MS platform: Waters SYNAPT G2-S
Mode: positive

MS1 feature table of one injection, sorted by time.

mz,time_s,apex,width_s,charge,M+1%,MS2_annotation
195.113,118,2.8e4,21,-,-,
275.110,118,2.7e4,24,-,-,
151.038,118,2.7e4,17,-,-,
314.160,118,2.2e4,13,-,-,
130.050,118,1.4e4,25,1,13,
171.063,118,1.2e4,16,-,-,
209.128,118,1.0e4,25,-,-,
126.092,118,1.0e4,17,-,-,
255.134,118,8.9e3,17,-,-,
277.117,118,8.6e3,17,-,-,
164.071,118,8.1e3,17,-,-,
137.060,118,7.5e3,25,-,-,
229.118,118,6.7e3,21,-,-,
267.133,118,5.3e3,17,-,-,
283.128,118,4.4e3,21,-,-,
224.128,118,4.3e3,17,-,-,
163.040,118,4.0e3,29,-,-,
254.101,118,3.8e3,32,-,-,
176.071,118,3.8e3,32,-,-,
215.139,118,3.5e3,29,-,-,
156.078,118,3.4e3,29,-,-,
110.072,118,3.2e3,24,-,-,
155.070,118,3.2e3,29,-,-,
172.097,118,3.0e3,37,-,-,
250.109,118,2.8e3,29,-,-,
218.081,118,2.7e3,37,-,-,
222.112,118,2.7e3,25,-,-,
274.091,118,2.5e3,25,-,-,
122.026,118,2.4e3,42,-,-,
178.086,118,2.4e3,29,-,-,
188.071,122,8.3e5,17,-,-,
146.060,122,3.8e5,17,-,-,
316.175,122,2.1e5,12,-,-,
144.081,122,1.2e5,21,-,-,
118.065,122,1.1e5,17,-,-,
205.097,122,7.4e4,21,-,-,
302.196,122,6.9e4,17,1,15,
385.146,122,5.5e4,12,-,-,
399.125,122,4.4e4,17,1,19,
360.201,122,4.1e4,17,-,-,
344.206,122,3.8e4,17,-,-,
132.102,122,2.7e4,13,-,-,
281.149,122,2.2e4,17,-,-,
160.076,122,8.3e3,17,-,-,
255.084,122,6.9e3,21,-,-,
223.095,122,6.1e3,29,-,-,
134.060,122,6.0e3,21,-,-,
197.093,122,5.4e3,22,-,-,
167.070,122,4.8e3,25,-,-,
387.161,122,4.8e3,25,-,-,
213.123,122,4.7e3,32,-,-,
211.108,122,4.5e3,24,-,-,
190.086,122,4.5e3,25,-,-,
212.090,122,4.1e3,34,-,-,
257.100,122,3.9e3,29,-,-,
238.107,122,3.8e3,29,-,-,
198.112,122,3.8e3,25,-,-,
183.113,122,3.7e3,29,-,-,
187.108,122,3.3e3,32,-,-,
199.095,122,2.4e3,46,-,-,
145.064,122,2.3e3,32,-,-,
338.087,127,5.2e4,17,1,18,
162.055,127,3.2e4,17,-,-,
288.180,127,2.1e4,24,-,-,
317.120,127,1.8e4,17,-,-,
235.108,127,1.7e4,12,-,-,
309.141,127,1.5e4,29,-,-,
153.055,127,1.5e4,22,-,-,
197.129,127,1.5e4,17,-,-,
195.064,127,6.9e3,17,-,-,
125.060,127,6.3e3,17,-,-,
210.113,127,6.2e3,29,-,-,
165.055,127,5.5e3,29,-,-,
425.141,127,5.3e3,32,1,38,
215.089,127,3.7e3,25,-,-,
261.123,127,3.5e3,20,-,-,
236.092,127,3.2e3,32,-,-,
252.085,127,2.8e3,33,-,-,
223.058,127,2.7e3,37,-,-,
240.085,127,2.3e3,40,-,-,
272.093,130,1.9e4,16,1,17,
239.090,130,9.0e3,20,-,-,
241.105,130,8.9e3,29,-,-,
423.125,130,8.4e3,17,-,-,
357.116,130,4.9e3,16,-,-,
179.070,130,3.8e3,29,-,-,
193.049,130,3.7e3,29,-,-,
293.115,130,3.5e3,29,-,-,
145.102,130,3.4e3,17,-,-,
181.085,130,3.3e3,25,-,-,
311.146,130,3.1e3,44,-,-,
211.095,130,2.9e3,32,-,-,
133.065,130,2.8e3,62,-,-,
403.157,130,2.7e3,24,-,-,
227.126,130,2.4e3,37,-,-,
197.080,130,2.3e3,29,-,-,
381.115,135,1.3e4,16,-,-,
342.190,135,1.2e4,16,1,18,
225.073,135,1.2e4,16,-,-,
439.157,135,1.1e4,16,-,-,
395.094,135,1.1e4,29,-,-,
192.104,135,9.1e3,16,-,-,
225.123,135,6.3e3,29,-,-,
152.071,135,6.2e3,41,-,-,
427.193,135,4.6e3,16,-,-,
133.102,135,4.2e3,54,-,-,
409.110,135,4.0e3,25,-,-,
219.063,135,3.7e3,16,-,-,
205.085,135,3.5e3,44,-,-,
313.125,135,3.3e3,29,-,-,
325.125,135,3.3e3,29,-,-,
379.099,135,3.2e3,16,-,-,
227.139,135,3.0e3,29,-,-,
227.088,135,2.4e3,41,-,-,
130.050,139,2.9e5,12,-,-,
265.117,139,2.1e5,12,1,11,C13H16N2O4 [M+H]+
243.134,139,1.3e5,17,-,-,
220.061,139,6.0e4,29,-,-,
248.092,139,4.8e4,12,-,-,
129.066,139,3.9e4,12,-,-,
136.076,139,3.3e4,17,-,-,
247.108,139,2.6e4,17,-,-,
147.077,139,2.6e4,12,-,-,
383.130,139,1.9e4,25,1,20,
174.055,139,1.5e4,17,-,-,
401.141,139,1.2e4,17,-,-,
207.065,139,7.8e3,20,-,-,
158.061,139,6.6e3,20,-,-,
192.066,139,6.5e3,25,-,-,
167.107,139,3.8e3,20,-,-,
287.100,142,1.5e6,12,-,-,
118.066,142,4.2e5,16,-,-,
202.048,142,1.8e5,24,-,-,
177.055,142,4.4e4,16,1,12,
270.074,142,3.5e4,16,-,-,
330.191,142,3.0e4,12,-,-,
344.206,142,2.4e4,20,-,-,
123.045,142,2.3e4,16,-,-,
145.029,142,2.3e4,20,-,-,
340.175,142,1.7e4,16,1,21,
274.068,142,1.5e4,24,-,-,
219.113,142,9.9e3,20,-,-,
164.071,142,8.3e3,16,-,-,
180.065,142,7.7e3,20,-,-,
186.055,142,5.9e3,29,-,-,
284.092,142,5.2e3,24,-,-,
353.083,142,4.4e3,24,-,-,
149.060,142,4.4e3,44,-,-,
427.157,142,4.0e3,34,-,-,
353.156,142,2.6e3,24,-,-,
130.066,147,2.7e4,20,-,-,
229.104,147,1.6e4,20,-,-,
397.110,147,1.5e4,12,-,-,
326.196,147,1.4e4,13,-,-,
196.095,147,1.3e4,29,-,-,
221.079,147,8.9e3,17,-,-,
147.044,147,4.6e3,37,-,-,
285.126,147,4.5e3,17,-,-,
105.070,147,4.2e3,49,-,-,
183.101,147,3.9e3,20,-,-,
165.091,147,3.6e3,37,-,-,
179.107,147,3.0e3,20,-,-,
373.146,147,3.0e3,37,-,-,
209.079,147,2.8e3,25,-,-,
385.110,147,2.3e3,49,-,-,
283.115,151,7.0e4,22,-,-,
350.086,151,8.5e3,17,-,-,
237.074,151,7.3e3,17,-,-,
146.061,151,6.6e3,17,-,-,
316.211,151,6.5e3,17,-,-,
425.178,151,4.8e3,20,-,-,
469.203,151,2.4e3,44,-,-,
302.196,156,4.5e4,17,1,18,
367.136,156,1.1e4,17,-,-,
239.089,156,1.1e4,17,-,-,
162.056,156,9.3e3,24,-,-,
427.193,156,5.1e3,17,-,-,
235.131,156,4.5e3,17,-,-,
269.136,156,3.7e3,25,-,-,
309.131,156,3.5e3,34,-,-,
191.106,156,3.5e3,54,-,-,
135.117,156,3.1e3,17,-,-,
225.110,159,9.1e4,17,-,-,
369.151,159,7.1e4,17,-,-,
135.045,159,6.4e4,17,-,-,
260.185,159,8.1e3,15,-,-,
107.050,159,5.7e3,17,-,-,
193.121,159,3.4e3,24,-,-,
215.104,159,3.3e3,15,-,-,
208.096,159,3.3e3,17,-,-,
107.086,159,2.5e3,41,-,-,
429.171,159,2.2e3,44,-,-,
319.126,164,2.0e4,20,-,-,
328.211,164,1.7e4,20,1,20,
297.144,164,8.0e3,41,-,-,
211.144,164,4.7e3,24,-,-,
387.125,164,3.5e3,12,-,-,
119.086,164,2.9e3,83,-,-,
315.125,164,2.8e3,20,-,-,
235.169,168,4.0e4,17,1,16,C15H23O2+
237.074,168,1.9e4,17,-,-,
451.193,168,1.8e4,17,1,20,
365.120,168,1.4e4,24,-,-,
177.128,168,1.2e4,17,-,-,
429.211,168,1.0e4,20,-,-,
330.227,168,8.4e3,29,-,-,
149.096,168,8.0e3,25,-,-,
423.162,168,5.3e3,20,1,26,
217.159,168,4.8e3,17,-,-,
207.100,168,4.1e3,86,-,-,
262.106,168,3.0e3,45,-,-,
207.138,168,2.9e3,17,-,-,
374.084,171,2.5e4,12,-,-,
182.129,171,1.8e4,24,-,-,
130.066,171,1.7e4,12,-,-,
199.021,171,1.2e4,15,-,-,
176.071,171,7.2e3,15,-,-,
164.071,171,6.7e3,25,-,-,
193.086,171,3.8e3,15,-,-,
148.076,171,3.2e3,37,-,-,
105.034,171,3.0e3,20,-,-,
229.119,176,4.2e3,32,-,-,
272.186,179,1.4e5,17,-,-,
279.132,179,8.8e4,17,-,-,
257.150,179,8.0e4,17,-,-,
344.206,179,2.3e4,24,-,-,
666.342,179,1.4e4,12,-,-,
130.050,179,1.3e4,17,-,-,
240.123,179,1.0e4,17,-,-,
137.060,179,1.0e4,17,-,-,
666.744,179,8.7e3,12,-,-,
427.193,179,8.2e3,17,-,-,
221.079,179,6.9e3,17,-,-,
666.142,179,6.6e3,12,-,-,
109.065,179,4.1e3,32,-,-,
175.148,179,3.2e3,20,-,-,
163.075,179,3.2e3,17,-,-,
293.140,179,2.9e3,17,-,-,
235.095,179,2.6e3,17,-,-,
111.081,179,2.4e3,25,-,-,
307.115,179,2.4e3,24,-,-,
321.149,184,3.3e4,20,-,-,
239.089,184,2.7e4,21,-,-,
399.125,184,1.2e4,17,1,18,
217.159,184,9.0e3,17,-,-,
483.147,184,6.5e3,17,-,-,
359.131,184,5.9e3,17,-,-,
223.094,184,5.0e3,20,-,-,
135.081,184,2.4e3,70,-,-,
463.156,188,1.2e4,25,-,-,
151.076,188,8.5e3,17,-,-,
211.131,188,4.9e3,24,-,-,
120.081,188,4.8e3,25,-,-,
467.153,188,4.2e3,20,-,-,
316.212,188,4.1e3,20,-,-,
453.209,188,3.5e3,40,-,-,
265.105,188,3.1e3,17,-,-,
469.167,188,2.8e3,20,-,-,
247.134,188,2.8e3,25,-,-,
323.157,188,2.3e3,24,-,-,
191.070,192,1.4e4,12,-,-,C11H11O3+
689.306,192,5.4e3,15,-,-,
689.105,192,4.1e3,20,-,-,
123.081,192,2.5e3,25,-,-,
291.131,196,1.5e4,12,1,15,
269.149,196,7.3e3,12,-,-,
107.050,196,5.0e3,17,-,-,
365.119,196,4.9e3,28,-,-,
449.178,196,3.9e3,20,-,-,
260.090,196,2.9e3,28,-,-,
387.161,199,7.1e3,20,-,-,
279.120,199,2.3e3,28,-,-,
284.185,204,9.4e4,13,-,-,
345.151,204,9.1e3,17,-,-,
267.121,204,8.1e3,24,-,-,
287.146,204,6.0e3,20,-,-,
473.197,204,5.1e3,17,-,-,
279.131,204,3.8e3,15,-,-,
471.219,204,3.4e3,20,-,-,
407.130,204,2.9e3,32,-,-,
165.091,204,2.4e3,17,-,-,
385.146,208,2.2e4,21,1,20,
462.232,208,1.6e4,20,1,28,
843.622,208,6.5e3,25,-,-,
843.372,208,5.7e3,17,-,-,
209.116,208,4.3e3,37,-,-,
346.222,212,2.4e4,16,1,20,
221.078,212,1.2e4,21,-,-,
181.086,212,1.1e4,25,-,-,
411.198,212,1.0e4,13,-,-,
135.081,212,6.1e3,16,-,-,
153.091,212,4.7e3,28,-,-,
451.192,212,4.5e3,16,1,19,
243.061,212,3.4e3,20,-,-,
237.044,212,3.2e3,25,-,-,
135.044,212,2.6e3,20,-,-,
225.110,216,7.7e3,25,-,-,
281.147,216,3.9e3,23,-,-,
257.081,216,2.7e3,25,-,-,
115.055,221,1.9e4,15,-,-,
407.167,224,7.5e3,15,-,-,
304.158,224,4.0e3,20,-,-,
151.076,224,3.3e3,16,-,-,
231.136,224,2.9e3,28,-,-,
199.021,224,2.8e3,16,-,-,
133.101,224,2.7e3,16,-,-,
483.146,228,4.5e4,15,1,20,
267.122,228,1.8e4,15,-,-,
130.066,228,1.8e4,15,-,-,
302.196,228,1.6e4,15,1,14,
307.115,228,7.0e3,15,-,-,
328.211,228,6.4e3,23,-,-,
249.111,228,5.5e3,20,-,-,
165.055,228,5.0e3,12,-,-,
499.116,228,4.5e3,12,-,-,
497.124,228,3.8e3,28,-,-,
231.101,228,2.9e3,15,-,-,
274.201,228,2.8e3,28,-,-,
203.107,228,2.6e3,28,-,-,
469.202,228,2.6e3,25,-,-,
153.055,228,2.5e3,15,-,-,
149.096,228,2.2e3,15,-,-,
383.130,232,9.4e4,16,1,16,
481.130,232,1.2e4,13,1,22,
207.100,232,8.6e3,16,-,-,
223.096,232,3.8e3,16,-,-,
121.102,232,2.7e3,16,-,-,
387.161,232,2.5e3,20,-,-,
167.107,232,2.4e3,20,-,-,
131.049,236,7.5e4,13,-,-,
449.141,236,6.9e4,20,-,-,
103.055,236,4.5e4,13,-,-,
233.117,236,1.4e4,16,-,-,
137.060,236,6.1e3,21,-,-,
118.066,236,6.0e3,16,-,-,
425.143,236,5.2e3,12,1,21,
251.126,236,5.0e3,16,-,-,
189.091,236,3.6e3,20,-,-,
185.115,241,5.5e3,16,-,-,
425.177,241,3.0e3,25,-,-,
199.180,241,2.5e3,16,-,-,
385.146,249,2.8e3,36,-,-,
369.151,252,3.5e4,16,-,-,
333.131,252,7.6e3,25,-,-,
265.105,252,4.8e3,20,-,-,
133.065,252,3.6e3,16,-,-,
399.161,252,3.1e3,16,-,-,
261.112,252,2.9e3,28,-,-,
451.192,256,5.2e3,15,-,-,
423.126,256,2.5e3,28,-,-,
397.146,261,4.9e3,33,-,-,
383.130,261,4.3e3,20,-,-,
409.146,261,3.9e3,25,1,22,
221.115,261,2.4e3,33,-,-,
130.066,264,3.6e4,21,-,-,
315.129,264,1.2e4,12,1,15,
285.185,264,4.9e3,28,-,-,
355.173,264,4.7e3,25,-,-,
290.139,264,2.2e3,17,-,-,
369.152,269,1.7e6,13,1,15,
293.147,269,1.2e6,12,1,12,
271.165,269,4.5e5,12,-,-,
311.149,269,1.7e5,13,-,-,C16H23O6+
130.050,269,8.5e4,12,-,-,
254.139,269,5.5e4,12,-,-,
385.124,269,4.7e4,17,-,-,
265.143,269,4.5e4,13,-,-,
147.077,269,4.3e4,12,-,-,
129.066,269,4.3e4,12,-,-,
135.117,269,4.2e4,13,-,-,
125.097,269,2.9e4,17,-,-,
107.086,269,2.6e4,17,-,-,
153.128,269,2.6e4,13,-,-,
193.120,269,2.4e4,13,-,-,
247.133,269,2.3e4,17,-,-,
309.120,269,1.9e4,17,-,-,
283.154,269,1.7e4,28,-,-,
193.063,269,1.4e4,13,-,-,
391.133,269,1.3e4,13,-,-,
253.155,269,1.2e4,12,-,-,
184.057,269,1.0e4,13,-,-,
400.082,269,8.6e3,13,-,-,
231.138,269,7.7e3,21,-,-,
229.122,269,6.9e3,20,-,-,
118.066,269,6.5e3,17,-,-,
105.070,269,6.0e3,17,-,-,
219.138,269,5.0e3,21,-,-,
328.211,269,4.8e3,17,-,-,
123.081,269,4.7e3,17,-,-,
223.133,269,4.3e3,41,-,-,
163.112,269,4.3e3,17,-,-,
201.127,269,3.9e3,32,-,-,
145.102,269,3.7e3,17,-,-,
165.127,269,3.6e3,32,-,-,
281.078,269,3.6e3,28,-,-,
143.086,269,3.5e3,20,-,-,
159.117,269,3.4e3,17,-,-,
169.059,269,3.3e3,20,-,-,
199.021,269,3.3e3,17,-,-,
205.123,269,3.1e3,17,-,-,
